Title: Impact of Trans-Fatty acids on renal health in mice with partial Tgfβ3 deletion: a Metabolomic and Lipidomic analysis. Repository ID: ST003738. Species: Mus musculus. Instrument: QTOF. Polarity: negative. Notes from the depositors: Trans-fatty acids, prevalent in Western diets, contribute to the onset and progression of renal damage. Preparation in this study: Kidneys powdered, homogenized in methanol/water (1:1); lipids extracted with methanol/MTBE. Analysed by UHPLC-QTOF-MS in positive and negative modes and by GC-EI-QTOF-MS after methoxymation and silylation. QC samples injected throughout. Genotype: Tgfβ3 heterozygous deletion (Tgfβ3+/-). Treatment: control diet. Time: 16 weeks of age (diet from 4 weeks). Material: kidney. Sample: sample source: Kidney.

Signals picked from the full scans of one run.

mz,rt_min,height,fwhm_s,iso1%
828.656,17.25,5.5e3,13,-
729.490,17.25,3.8e3,14,47
774.414,17.28,5.7e3,16,48
764.385,17.28,4.3e3,17,46
888.623,17.33,7.6e3,17,-
790.592,17.33,4.6e3,30,-
904.617,17.36,4.3e3,17,49
855.660,17.41,4.9e4,29,48
788.545,17.41,2.2e4,51,46
923.646,17.48,5.1e3,31,-
892.619,17.51,3.1e4,15,48
763.505,17.55,4.6e3,12,51
664.589,17.56,2.3e4,12,45
875.685,17.56,6.5e3,21,-
728.559,17.58,7.6e3,18,47
458.002,17.58,4.2e3,61,-
844.684,17.61,4.4e3,13,55
848.429,17.66,5.2e3,10,60
838.401,17.66,3.9e3,10,50
829.504,17.66,3.8e3,10,54
858.622,17.75,5.0e3,48,50
800.428,17.75,4.8e3,17,53
779.575,17.75,3.9e3,22,-
790.401,17.75,3.9e3,10,52
888.624,17.76,3.1e4,18,52
781.504,17.78,5.1e3,18,49
690.604,17.81,3.5e4,13,50
834.458,17.85,1.0e4,15,48
779.503,17.85,7.8e3,16,56
810.453,17.85,5.3e3,19,56
820.478,17.85,5.3e3,13,51
680.575,17.85,4.1e3,13,-
824.429,17.86,1.1e4,17,47
805.504,17.86,9.3e3,17,51
854.672,17.86,7.8e3,14,-
816.399,17.90,4.5e3,18,-
1094.928,17.91,6.0e3,259,-
814.400,17.91,6.0e3,19,-
843.660,17.96,7.8e3,25,62
874.698,18.03,5.3e3,12,-
